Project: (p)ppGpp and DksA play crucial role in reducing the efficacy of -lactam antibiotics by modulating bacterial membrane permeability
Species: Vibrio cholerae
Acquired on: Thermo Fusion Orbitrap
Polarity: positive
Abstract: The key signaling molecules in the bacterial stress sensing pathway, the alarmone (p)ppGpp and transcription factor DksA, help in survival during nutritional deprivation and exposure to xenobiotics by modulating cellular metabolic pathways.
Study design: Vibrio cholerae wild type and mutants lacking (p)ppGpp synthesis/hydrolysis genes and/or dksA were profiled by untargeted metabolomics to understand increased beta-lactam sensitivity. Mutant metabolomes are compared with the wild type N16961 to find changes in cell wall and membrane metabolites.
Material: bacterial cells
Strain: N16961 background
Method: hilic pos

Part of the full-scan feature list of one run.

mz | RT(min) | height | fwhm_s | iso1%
416.2150 | 22.03 | 8.3e3 | 46 | -
969.1750 | 22.03 | 6.1e3 | 37 | -
139.0696 | 22.03 | 5.6e3 | 35 | -
334.3034 | 22.06 | 8.5e3 | 154 | -
136.1050 | 22.06 | 6.0e3 | 46 | -
136.0758 | 22.09 | 6.4e3 | 75 | -
550.6287 | 22.09 | 6.3e3 | 35 | -
251.9811 | 22.12 | 5.7e3 | 16 | -
403.1107 | 22.15 | 6.0e3 | 12 | -
128.1435 | 22.18 | 2.3e4 | 34 | -
773.8580 | 22.18 | 5.6e3 | 30 | -
978.1253 | 22.21 | 6.4e3 | 30 | -
90.0551 | 22.24 | 6.2e3 | 46 | -
205.0859 | 22.24 | 5.9e3 | 20 | -
89.0598 | 22.27 | 5.7e3 | 14 | -
111.0918 | 22.33 | 5.9e3 | 48 | -
202.9694 | 22.36 | 5.6e3 | 30 | -
973.1694 | 22.39 | 5.7e3 | 23 | -
570.4575 | 22.39 | 5.5e3 | 14 | -
818.6743 | 22.44 | 6.6e3 | 12 | -
712.3454 | 22.44 | 6.4e3 | 119 | -
865.5641 | 22.47 | 5.8e3 | 12 | -
131.1180 | 22.50 | 6.7e3 | 20 | -
992.1015 | 22.50 | 6.2e3 | 78 | -
855.5782 | 22.50 | 5.8e3 | 23 | -
934.2687 | 22.53 | 8.5e3 | 80 | -
766.3096 | 22.53 | 6.3e3 | 41 | -
226.1591 | 22.53 | 5.8e3 | 53 | -
414.2154 | 22.59 | 4.6e4 | 7 | -
434.3127 | 22.59 | 4.4e4 | 7 | -
376.2596 | 22.59 | 4.2e4 | 7 | -
460.2697 | 22.59 | 1.4e4 | 11 | -
799.7427 | 22.59 | 6.6e3 | 60 | -
190.8233 | 22.62 | 7.7e3 | 12 | -
524.5435 | 22.77 | 5.8e3 | 11 | -
